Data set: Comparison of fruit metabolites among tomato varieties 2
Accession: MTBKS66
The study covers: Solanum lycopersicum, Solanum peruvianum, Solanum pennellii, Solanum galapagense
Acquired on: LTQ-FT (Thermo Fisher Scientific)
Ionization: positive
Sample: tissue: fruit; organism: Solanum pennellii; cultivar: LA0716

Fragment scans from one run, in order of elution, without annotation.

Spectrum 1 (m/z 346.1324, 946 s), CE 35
peak 122.077 80
peak 189.070 33
peak 207.067 501
peak 225.051 176
peak 229.064 20
peak 310.106 35
peak 328.122 1000

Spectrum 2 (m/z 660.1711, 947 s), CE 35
peak 207.150 89
peak 236.149 83
peak 264.014 1000
peak 339.087 97
peak 393.099 354
peak 468.040 203
peak 513.092 61
peak 531.030 471
peak 585.155 513
peak 642.141 93

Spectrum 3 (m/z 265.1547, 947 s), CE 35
peak 98.127 27
peak 114.082 130
peak 115.145 96
peak 152.083 76
peak 177.086 807
peak 206.077 200
peak 248.159 1000

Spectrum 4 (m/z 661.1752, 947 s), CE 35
peak 264.077 1000
peak 265.100 899
peak 393.048 254
peak 394.046 451
peak 469.148 229
peak 531.095 236
peak 532.119 583
peak 585.432 213
peak 586.165 849
peak 643.169 158

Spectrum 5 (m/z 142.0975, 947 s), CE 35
peak 98.066 1000
peak 100.112 231
peak 101.038 43
peak 110.138 29
peak 114.114 187
peak 124.089 233
peak 125.084 142

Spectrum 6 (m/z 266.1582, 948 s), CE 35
peak 114.141 94
peak 115.136 112
peak 152.147 48
peak 153.196 50
peak 177.099 271
peak 178.166 575
peak 206.142 59
peak 207.158 186
peak 248.305 84
peak 249.172 1000

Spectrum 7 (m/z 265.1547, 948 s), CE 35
peak 114.116 127
peak 115.092 104
peak 152.101 88
peak 177.190 758
peak 206.172 184
peak 248.107 1000

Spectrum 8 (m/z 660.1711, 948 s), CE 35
peak 207.172 66
peak 235.987 104
peak 264.105 1000
peak 338.999 91
peak 393.014 318
peak 468.129 211
peak 513.148 69
peak 531.105 462
peak 585.130 615
peak 642.120 81

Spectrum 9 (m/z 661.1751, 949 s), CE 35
peak 264.058 975
peak 265.042 940
peak 393.152 338
peak 394.058 453
peak 469.168 321
peak 531.161 225
peak 532.013 703
peak 585.363 179
peak 586.172 1000
peak 643.012 187

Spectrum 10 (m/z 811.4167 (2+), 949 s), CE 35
peak 666.211 108
peak 679.806 153
peak 680.478 479
peak 722.769 122
peak 736.763 1000
peak 737.399 305
peak 788.445 197
peak 794.059 85
peak 1164.675 102
peak 1165.573 158

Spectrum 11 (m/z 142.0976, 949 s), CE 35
peak 80.068 31
peak 94.975 32
peak 96.896 45
peak 98.062 1000
peak 101.020 114
peak 114.136 160
peak 124.112 564
peak 125.050 312
peak 128.093 51

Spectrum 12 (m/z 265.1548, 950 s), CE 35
peak 114.140 125
peak 115.125 88
peak 152.088 95
peak 177.117 829
peak 206.146 202
peak 248.174 1000
peak 256.080 21

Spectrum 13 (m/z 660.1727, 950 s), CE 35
peak 207.159 86
peak 236.145 94
peak 264.050 1000
peak 339.148 97
peak 393.044 323
peak 428.086 57
peak 468.143 236
peak 531.069 526
peak 585.170 612
peak 642.098 97

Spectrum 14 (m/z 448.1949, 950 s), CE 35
peak 259.108 1000
peak 277.152 102
peak 284.144 533
peak 301.117 725
peak 302.082 96
peak 319.206 351
peak 388.151 77
peak 406.194 520
peak 430.168 537
peak 431.248 125

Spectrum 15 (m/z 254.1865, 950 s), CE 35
peak 95.089 146
peak 112.136 442
peak 218.277 57
peak 236.133 1000

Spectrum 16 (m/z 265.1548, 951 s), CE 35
peak 89.116 83
peak 114.121 149
peak 115.094 122
peak 152.172 89
peak 177.093 844
peak 206.106 228
peak 248.139 1000
peak 256.248 26

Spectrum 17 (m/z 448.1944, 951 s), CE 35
peak 259.117 1000
peak 277.152 91
peak 284.118 521
peak 301.155 721
peak 302.011 83
peak 319.148 309
peak 388.219 83
peak 406.203 493
peak 430.142 462
peak 431.233 121

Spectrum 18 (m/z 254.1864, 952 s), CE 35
peak 95.200 109
peak 112.141 402
peak 218.299 47
peak 236.188 1000

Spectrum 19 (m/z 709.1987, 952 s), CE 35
peak 354.731 124
peak 447.207 149
peak 482.945 99
peak 493.248 177
peak 510.480 142
peak 516.791 191
peak 634.480 297
peak 650.333 102
peak 690.522 667
peak 691.308 1000

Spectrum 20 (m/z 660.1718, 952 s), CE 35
peak 206.997 77
peak 236.040 99
peak 264.047 1000
peak 338.980 114
peak 392.999 291
peak 468.048 179
peak 513.091 56
peak 531.034 478
peak 585.200 596
peak 642.170 72

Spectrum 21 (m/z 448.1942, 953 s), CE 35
peak 259.193 1000
peak 277.180 100
peak 284.188 567
peak 301.205 691
peak 302.128 62
peak 319.185 308
peak 388.211 105
peak 406.173 530
peak 430.210 546
peak 431.150 127

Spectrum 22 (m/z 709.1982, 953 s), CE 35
peak 516.794 134
peak 517.803 70
peak 577.084 82
peak 619.382 102
peak 635.374 69
peak 643.366 72
peak 656.103 65
peak 663.386 97
peak 690.586 1000
peak 691.399 458

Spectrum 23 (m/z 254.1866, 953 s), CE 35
peak 95.083 107
peak 112.115 399
peak 218.243 37
peak 236.175 1000
peak 245.724 20

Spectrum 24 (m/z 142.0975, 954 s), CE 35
peak 84.019 34
peak 96.036 94
peak 97.937 1000
peak 101.030 26
peak 114.087 161

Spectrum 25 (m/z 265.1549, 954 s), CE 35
peak 114.129 129
peak 152.189 87
peak 177.073 783
peak 206.123 216
peak 247.236 42
peak 248.175 1000
peak 256.102 29

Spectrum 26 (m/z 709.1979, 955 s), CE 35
peak 447.205 146
peak 516.893 91
peak 572.628 59
peak 620.181 55
peak 634.271 55
peak 662.377 79
peak 673.278 96
peak 690.373 741
peak 691.245 1000
peak 692.318 61

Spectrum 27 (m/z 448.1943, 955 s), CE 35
peak 259.150 1000
peak 277.226 88
peak 284.130 502
peak 301.166 712
peak 302.115 68
peak 319.218 323
peak 388.099 93
peak 406.194 469
peak 430.208 533
peak 431.222 148

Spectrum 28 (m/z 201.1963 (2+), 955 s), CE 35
peak 183.785 47
peak 192.242 1000

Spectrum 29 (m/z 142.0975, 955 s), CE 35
peak 84.050 33
peak 86.072 26
peak 98.109 1000
peak 110.964 21
peak 114.015 180
peak 124.105 382
peak 125.120 167
peak 129.853 84

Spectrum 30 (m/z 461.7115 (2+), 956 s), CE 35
peak 203.133 238
peak 262.262 123
peak 350.091 95
peak 359.154 1000
peak 360.716 293
peak 452.706 160
peak 546.107 167
peak 564.140 789
peak 573.315 302
peak 720.242 673

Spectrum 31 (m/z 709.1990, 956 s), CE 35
peak 355.133 132
peak 447.073 198
peak 499.330 70
peak 516.781 137
peak 547.023 69
peak 578.956 83
peak 659.352 92
peak 680.231 114
peak 690.528 719
peak 691.391 1000

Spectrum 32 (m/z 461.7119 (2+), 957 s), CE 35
peak 157.184 87
peak 203.099 204
peak 262.181 96
peak 359.176 1000
peak 360.654 223
peak 452.671 239
peak 546.109 186
peak 564.158 674
peak 573.294 275
peak 720.293 577

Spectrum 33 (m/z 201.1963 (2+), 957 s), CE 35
peak 183.708 53
peak 192.265 1000

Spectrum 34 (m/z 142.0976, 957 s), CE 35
peak 96.128 23
peak 97.090 189
peak 97.966 1000
peak 100.058 102
peak 114.129 122
peak 124.077 388
peak 125.085 211
peak 133.027 254

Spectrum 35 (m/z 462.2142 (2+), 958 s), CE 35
peak 203.136 211
peak 359.195 1000
peak 360.459 252
peak 452.876 271
peak 546.134 156
peak 564.193 561
peak 565.175 178
peak 573.254 270
peak 720.310 535
peak 721.382 203

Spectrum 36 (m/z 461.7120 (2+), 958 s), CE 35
peak 203.014 258
peak 262.216 119
peak 359.196 1000
peak 360.609 211
peak 447.048 86
peak 452.665 217
peak 546.190 190
peak 564.165 781
peak 573.331 318
peak 720.251 682

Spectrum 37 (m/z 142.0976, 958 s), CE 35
peak 60.054 106
peak 98.082 1000
peak 99.010 42
peak 114.115 361
peak 115.048 47
peak 120.973 162
peak 124.150 919

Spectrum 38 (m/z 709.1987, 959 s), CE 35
peak 497.385 88
peak 499.159 197
peak 517.214 82
peak 534.591 61
peak 554.571 60
peak 651.839 62
peak 663.492 117
peak 690.363 241
peak 691.319 1000
peak 697.252 130

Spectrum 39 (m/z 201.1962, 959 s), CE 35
peak 114.070 26
peak 155.185 32
peak 160.154 42
peak 178.219 31
peak 183.043 328
peak 183.823 1000

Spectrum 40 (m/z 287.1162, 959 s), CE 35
peak 206.107 173
peak 223.122 1000
peak 234.062 33
peak 251.107 522
peak 270.102 727

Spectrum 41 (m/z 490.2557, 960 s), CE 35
peak 222.229 322
peak 234.252 43
peak 238.168 47
peak 239.198 85
peak 293.180 349
peak 310.238 1000
peak 472.250 462
peak 473.248 37

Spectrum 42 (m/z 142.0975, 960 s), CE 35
peak 98.067 1000
peak 101.055 60
peak 112.972 24
peak 114.122 198

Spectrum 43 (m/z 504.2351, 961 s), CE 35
peak 165.167 77
peak 222.131 1000
peak 283.148 21
peak 340.306 22
peak 460.318 50
peak 486.322 86
peak 487.255 412

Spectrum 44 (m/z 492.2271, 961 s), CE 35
peak 173.199 73
peak 191.179 394
peak 209.172 1000
peak 222.039 36
peak 294.309 36
peak 310.241 75
peak 311.264 99
peak 312.264 99
peak 330.052 559
peak 474.305 132

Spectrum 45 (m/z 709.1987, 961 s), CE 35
peak 337.114 87
peak 354.960 118
peak 499.207 197
peak 517.032 83
peak 634.411 68
peak 649.061 64
peak 661.844 59
peak 662.544 64
peak 690.377 318
peak 691.358 1000

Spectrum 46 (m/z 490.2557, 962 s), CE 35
peak 222.108 263
peak 234.200 42
peak 238.189 50
peak 239.143 94
peak 293.229 355
peak 310.252 1000
peak 472.208 407
peak 473.132 31

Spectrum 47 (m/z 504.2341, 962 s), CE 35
peak 165.097 66
peak 222.162 1000
peak 460.266 50
peak 486.362 72
peak 487.318 385

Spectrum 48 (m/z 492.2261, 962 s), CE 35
peak 173.187 71
peak 191.169 380
peak 209.080 1000
peak 293.139 38
peak 310.228 66
peak 311.216 116
peak 312.298 94
peak 330.120 573
peak 370.721 38
peak 474.308 113

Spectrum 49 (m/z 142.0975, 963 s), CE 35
peak 60.083 185
peak 71.092 23
peak 82.096 49
peak 96.102 96
peak 97.049 390
peak 98.087 1000
peak 114.082 251
peak 124.165 811
peak 125.160 368
peak 133.825 64

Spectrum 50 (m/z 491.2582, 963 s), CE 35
peak 222.070 193
peak 223.150 168
peak 238.177 52
peak 239.147 85
peak 240.241 56
peak 293.168 142
peak 294.299 303
peak 310.229 511
peak 311.213 1000
peak 473.272 666

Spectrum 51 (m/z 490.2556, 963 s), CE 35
peak 222.249 249
peak 234.227 33
peak 238.146 46
peak 239.214 69
peak 293.189 285
peak 310.199 1000
peak 472.322 409
peak 473.375 25

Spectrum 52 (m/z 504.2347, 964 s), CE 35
peak 165.032 75
peak 222.126 1000
peak 340.256 21
peak 460.224 42
peak 486.272 38
peak 487.246 368

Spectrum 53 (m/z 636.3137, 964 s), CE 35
peak 222.187 75
peak 384.284 35
peak 474.296 1000

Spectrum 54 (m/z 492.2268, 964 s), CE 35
peak 153.178 25
peak 163.183 22
peak 191.165 349
peak 209.131 1000
peak 222.219 27
peak 310.205 58
peak 311.236 72
peak 312.328 68
peak 330.094 458
peak 474.191 105

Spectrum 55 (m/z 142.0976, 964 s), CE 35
peak 97.016 214
peak 98.041 1000
peak 100.093 171
peak 100.906 41
peak 114.078 341
peak 124.053 646
peak 125.135 356
peak 133.176 166

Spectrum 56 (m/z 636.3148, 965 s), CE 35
peak 222.174 76
peak 384.267 28
peak 474.282 1000

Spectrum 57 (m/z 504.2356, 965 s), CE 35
peak 165.091 83
peak 222.112 1000
peak 340.268 30
peak 460.269 34
peak 486.495 75
peak 487.255 377

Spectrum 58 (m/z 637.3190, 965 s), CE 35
peak 222.186 74
peak 223.227 41
peak 474.395 314
peak 475.291 1000

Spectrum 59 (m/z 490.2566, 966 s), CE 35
peak 222.237 279
peak 234.194 25
peak 238.105 59
peak 239.229 67
peak 293.229 290
peak 310.230 1000
peak 472.267 458
peak 473.325 36

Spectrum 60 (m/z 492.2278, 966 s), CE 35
peak 149.189 26
peak 173.204 83
peak 191.154 378
peak 209.188 1000
peak 294.354 21
peak 310.320 35
peak 311.248 67
peak 312.243 40
peak 330.165 386
peak 474.394 70
